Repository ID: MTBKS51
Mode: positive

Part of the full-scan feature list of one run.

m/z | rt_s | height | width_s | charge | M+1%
486.829 | 1068 | 6.5e2 | 4 | 1 | 28
527.857 | 1068 | 3.6e2 | 4 | 1 | 37
490.820 | 1069 | 2.1e3 | 2 | 1 | 29
338.876 | 1069 | 9.9e2 | 2 | - | -
449.797 | 1069 | 9.3e2 | 2 | 1 | 25
334.879 | 1069 | 7.5e2 | 2 | - | -
467.809 | 1069 | 7.5e2 | 2 | - | -
453.795 | 1069 | 5.4e2 | 2 | - | -
494.822 | 1069 | 5.0e2 | 2 | - | -
487.828 | 1069 | 2.2e2 | 3 | - | -
560.683 | 1069 | 2.2e2 | 2 | - | -
508.835 | 1069 | 1.3e2 | 2 | - | -
102.510 | 1069 | 7.0e2 | 2 | - | -
190.983 | 1069 | 6.9e2 | 2 | - | -
103.509 | 1069 | 4.3e2 | 2 | - | -
192.982 | 1069 | 4.1e2 | 2 | - | -
152.956 | 1069 | 3.6e2 | 3 | - | -
104.509 | 1069 | 3.2e2 | 2 | - | -
194.981 | 1069 | 3.2e2 | 2 | - | -
171.989 | 1069 | 3.0e2 | 2 | - | -
107.964 | 1069 | 2.9e2 | 2 | - | -
312.893 | 1069 | 2.0e2 | 2 | - | -
115.969 | 1069 | 1.4e2 | 2 | - | -
141.925 | 1070 | 6.6e2 | 3 | - | -
184.953 | 1070 | 3.9e2 | 2 | - | -
184.991 | 1070 | 1.9e2 | 5 | - | -
186.961 | 1070 | 4.2e2 | 11 | - | -
144.985 | 1070 | 4.0e2 | 3 | - | -
143.925 | 1070 | 2.9e2 | 4 | - | -
223.993 | 1070 | 2.8e2 | 4 | 1 | 22
131.933 | 1071 | 3.9e2 | 4 | - | -
158.007 | 1073 | 1.3e2 | 15 | - | -
153.955 | 1073 | 1.7e2 | 11 | - | -
110.020 | 1074 | 4.4e2 | 15 | - | -
149.956 | 1074 | 3.7e2 | 10 | - | -
151.955 | 1074 | 2.1e2 | 10 | - | -
303.887 | 1074 | 1.4e2 | 12 | - | -
158.963 | 1074 | 6.9e2 | 18 | - | -
182.986 | 1074 | 5.6e2 | 13 | 1 | 15
128.955 | 1074 | 2.9e2 | 18 | - | -
299.895 | 1075 | 1.9e2 | 12 | - | -
297.886 | 1075 | 1.4e2 | 10 | - | -
154.992 | 1075 | 4.8e2 | 16 | - | -
130.969 | 1075 | 3.8e2 | 18 | - | -
287.886 | 1075 | 3.6e2 | 3 | - | -
295.887 | 1075 | 2.3e2 | 10 | - | -
111.978 | 1075 | 2.2e2 | 16 | - | -
246.868 | 1075 | 1.6e2 | 3 | - | -
408.790 | 1076 | 1.2e2 | 7 | - | -
258.888 | 1078 | 3.3e2 | 18 | - | -
159.972 | 1078 | 1.6e2 | 21 | - | -
139.969 | 1078 | 1.5e2 | 18 | - | -
287.892 | 1079 | 3.9e2 | 12 | 1 | 16
141.956 | 1080 | 9.3e2 | 35 | - | -
142.966 | 1081 | 1.3e2 | 21 | - | -
113.961 | 1082 | 8.3e2 | 30 | - | -
363.796 | 1082 | 1.3e2 | 15 | - | -
363.792 | 1082 | 1.2e2 | 12 | - | -
246.866 | 1083 | 2.6e2 | 16 | 1 | 12
114.969 | 1083 | 1.2e2 | 21 | - | -
